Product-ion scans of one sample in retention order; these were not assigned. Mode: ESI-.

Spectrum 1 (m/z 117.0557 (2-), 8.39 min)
mz <- c(59.0133, 73.0292, 99.9259, 117.0558)
intensity <- c(100, 40, 73, 44)

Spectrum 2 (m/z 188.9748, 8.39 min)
mz <- c(85.0294, 129.0195)
intensity <- c(74, 100)

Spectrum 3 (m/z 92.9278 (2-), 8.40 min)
mz <- c(52.5867, 58.3758, 59.5035, 60.4919, 60.5916, 70.0877, 74.1870, 77.3579, 80.2205, 81.6248, 84.7733, 89.0397, 92.9280, 113.1781)
intensity <- c(1, 1, 1, 1, 1, 1, 1, 1, 1, 1, 1, 1, 100, 1)

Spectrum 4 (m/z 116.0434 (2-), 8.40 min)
mz <- c(59.0133, 67.5594, 70.0376, 71.0133, 71.0499, 72.0169, 72.0532, 74.1909, 74.2769, 80.9913, 98.0247, 99.9259, 103.4810, 116.0436)
intensity <- c(2, 2, 5, 4, 4, 2, 26, 2, 2, 2, 4, 50, 2, 100)

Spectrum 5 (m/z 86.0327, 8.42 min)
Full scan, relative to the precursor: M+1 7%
mz <- c(86.0327)
intensity <- c(100)

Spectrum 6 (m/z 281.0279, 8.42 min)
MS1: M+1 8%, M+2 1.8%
mz <- c(85.0293, 129.0195)
intensity <- c(69, 100)

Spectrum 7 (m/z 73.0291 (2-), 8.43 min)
mz <- c(55.0184, 73.0292)
intensity <- c(12, 100)

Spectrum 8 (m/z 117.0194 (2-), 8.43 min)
mz <- c(59.0133, 73.0292, 99.9259, 117.0195)
intensity <- c(100, 40, 72, 3)

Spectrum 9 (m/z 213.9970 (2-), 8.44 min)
mz <- c(61.9879, 85.0294, 129.0195)
intensity <- c(17, 92, 100)

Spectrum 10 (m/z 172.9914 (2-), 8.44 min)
mz <- c(79.9570, 97.0292, 98.0010, 109.0295, 111.0814, 115.0401, 129.0556, 129.0921, 172.9915)
intensity <- c(3, 1, 1, 2, 1, 2, 1, 1, 100)

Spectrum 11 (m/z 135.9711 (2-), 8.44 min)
mz <- c(50.0903, 54.6049, 69.1646, 79.9569, 80.9650, 91.6335, 100.9257, 105.9605, 109.9421, 124.3485, 128.5166, 135.9711, 137.6809, 149.3430)
intensity <- c(1, 1, 1, 1, 8, 1, 1, 1, 15, 1, 1, 100, 1, 1)

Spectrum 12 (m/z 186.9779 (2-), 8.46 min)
mz <- c(85.0294, 129.0195)
intensity <- c(73, 100)

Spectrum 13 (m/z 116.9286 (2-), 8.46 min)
mz <- c(59.0133, 73.0292, 99.9259, 116.9287)
intensity <- c(18, 7, 11, 100)

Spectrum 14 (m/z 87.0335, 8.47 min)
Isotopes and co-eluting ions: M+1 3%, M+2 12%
mz <- c(58.9955, 87.0337, 87.0361)
intensity <- c(1, 100, 15)

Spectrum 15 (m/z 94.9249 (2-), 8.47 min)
mz <- c(79.9571, 94.9251)
intensity <- c(35, 100)

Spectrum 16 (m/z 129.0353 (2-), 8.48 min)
mz <- c(85.0294)
intensity <- c(100)

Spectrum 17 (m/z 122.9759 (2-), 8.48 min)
mz <- c(64.9697, 79.9571, 94.9808, 122.9759)
intensity <- c(2, 55, 46, 100)

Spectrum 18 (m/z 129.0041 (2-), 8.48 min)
mz <- c(85.0294)
intensity <- c(100)

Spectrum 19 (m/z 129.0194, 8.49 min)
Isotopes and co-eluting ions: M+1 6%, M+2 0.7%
mz <- c(85.0294, 129.0195)
intensity <- c(100, 10)

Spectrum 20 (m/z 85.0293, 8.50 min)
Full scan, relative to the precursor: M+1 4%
mz <- c(57.9988, 85.0293)
intensity <- c(1, 100)

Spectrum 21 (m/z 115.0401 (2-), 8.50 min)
mz <- c(69.0342, 71.0135, 71.0499, 97.9314, 113.0245, 115.0402)
intensity <- c(16, 25, 32, 3, 4, 100)

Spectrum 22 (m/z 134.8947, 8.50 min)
mz <- c(99.9258, 134.8948)
intensity <- c(1, 100)

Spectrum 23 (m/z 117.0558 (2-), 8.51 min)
mz <- c(59.0133, 73.0292, 99.9259, 117.0558)
intensity <- c(100, 48, 71, 43)

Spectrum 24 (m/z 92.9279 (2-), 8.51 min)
mz <- c(52.8697, 66.0897, 80.9097, 92.9280, 96.8690, 103.2536, 106.3607, 112.1244)
intensity <- c(1, 1, 1, 100, 1, 1, 1, 1)

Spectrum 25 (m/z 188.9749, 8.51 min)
mz <- c(85.0294, 129.0195)
intensity <- c(74, 100)

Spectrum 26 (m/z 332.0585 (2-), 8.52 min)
mz <- c(108.0827, 126.2649, 155.6986, 180.3562, 185.5377, 231.6898, 244.8359, 265.8861, 275.2835, 300.5621, 306.0172, 312.0364, 315.9475, 340.9960)
intensity <- c(91, 99, 94, 95, 89, 98, 90, 93, 93, 86, 100, 96, 90, 85)

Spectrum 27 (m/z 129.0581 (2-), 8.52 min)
mz <- c(85.0293)
intensity <- c(100)

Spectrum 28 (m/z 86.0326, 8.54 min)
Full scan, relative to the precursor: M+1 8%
mz <- c(86.0327)
intensity <- c(100)

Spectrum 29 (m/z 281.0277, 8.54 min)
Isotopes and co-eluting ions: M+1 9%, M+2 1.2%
mz <- c(85.0293, 129.0195)
intensity <- c(68, 100)

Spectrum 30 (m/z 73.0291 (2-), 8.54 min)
mz <- c(55.0184, 73.0292)
intensity <- c(13, 100)

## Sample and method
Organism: Mus musculus
Instrument: Thermo Exactive Plus Orbitrap
This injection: material: bone marrow-derived macrophages; time: 9 h; method: HILIC, negative mode; treatment: LPS; genotype: wild type; chromatography: HILIC; XBridge BEH Amide (150 x 2.1mm, 2.5um)
Dataset: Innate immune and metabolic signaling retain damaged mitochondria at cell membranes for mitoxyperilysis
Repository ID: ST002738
